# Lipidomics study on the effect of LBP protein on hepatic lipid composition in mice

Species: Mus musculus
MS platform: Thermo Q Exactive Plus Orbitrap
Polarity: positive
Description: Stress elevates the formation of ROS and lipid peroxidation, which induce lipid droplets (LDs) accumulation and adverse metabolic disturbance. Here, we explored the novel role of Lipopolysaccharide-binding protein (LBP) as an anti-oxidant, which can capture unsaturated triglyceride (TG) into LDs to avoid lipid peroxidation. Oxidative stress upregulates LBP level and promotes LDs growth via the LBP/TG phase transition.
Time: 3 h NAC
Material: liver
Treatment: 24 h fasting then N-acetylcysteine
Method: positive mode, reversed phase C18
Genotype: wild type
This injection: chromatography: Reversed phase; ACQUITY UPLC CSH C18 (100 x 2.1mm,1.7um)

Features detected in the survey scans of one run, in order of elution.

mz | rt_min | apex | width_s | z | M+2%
588.4531 | 5.69 | 6.3e5 | 7 | 1 | -
532.3904 | 5.69 | 3.6e5 | 8 | 1 | -
528.4975 | 5.78 | 1.1e6 | 10 | 1 | -
451.3746 | 5.81 | 4.9e5 | 10 | 1 | -
675.6751 | 5.83 | 5.3e6 | 10 | 1 | 12
586.4669 | 5.83 | 1.3e6 | 8 | 1 | 9
360.3225 | 5.83 | 7.3e5 | 11 | 1 | -
411.3821 | 5.83 | 5.8e5 | 7 | 1 | -
843.5152 | 5.83 | 5.1e5 | 8 | - | -
617.4378 | 5.83 | 5.0e5 | 11 | 1 | -
432.2986 | 5.83 | 4.3e5 | 8 | 1 | -
874.7828 | 5.85 | 3.9e6 | 16 | 1 | -
860.5412 | 5.85 | 2.9e6 | 11 | 1 | 20
876.7975 | 5.85 | 2.7e6 | 16 | 1 | -
822.5618 | 5.85 | 2.6e6 | 11 | 1 | -
774.5623 | 5.85 | 2.2e6 | 7 | 1 | 14
798.5619 | 5.85 | 1.2e6 | 8 | 1 | -
796.5453 | 5.85 | 1.1e6 | 12 | 1 | -
522.3547 | 5.85 | 8.9e5 | 10 | 1 | -
846.7520 | 5.85 | 7.5e5 | 14 | 1 | -
866.5879 | 5.85 | 7.5e5 | 8 | 1 | 27
482.3231 | 5.85 | 7.5e5 | 12 | 1 | -
358.3668 | 5.85 | 6.7e5 | 25 | 1 | -
814.5576 | 5.85 | 6.1e5 | 8 | 1 | -
361.2724 | 5.85 | 5.6e5 | 8 | - | -
590.4407 | 5.85 | 4.3e5 | 7 | - | -
422.2927 | 5.85 | 4.3e5 | 7 | - | -
426.3562 | 5.85 | 4.0e5 | 15 | - | -
513.5341 | 5.87 | 5.9e6 | 7 | 1 | 7
496.3385 | 5.87 | 3.3e6 | 8 | 1 | 6
900.7986 | 5.87 | 2.3e6 | 104 | - | -
872.7677 | 5.87 | 2.3e6 | 15 | 1 | -
524.3699 | 5.87 | 2.0e6 | 8 | 1 | 4
568.3381 | 5.87 | 1.7e6 | 10 | 1 | -
758.5671 | 5.87 | 1.7e6 | 8 | 1 | -
898.7824 | 5.87 | 1.6e6 | 15 | 1 | -
848.7675 | 5.87 | 1.3e6 | 16 | 1 | -
520.3392 | 5.87 | 1.3e6 | 11 | 1 | -
232.0608 | 5.87 | 1.1e6 | 10 | - | -
925.5178 | 5.87 | 1.0e6 | 14 | 1 | -
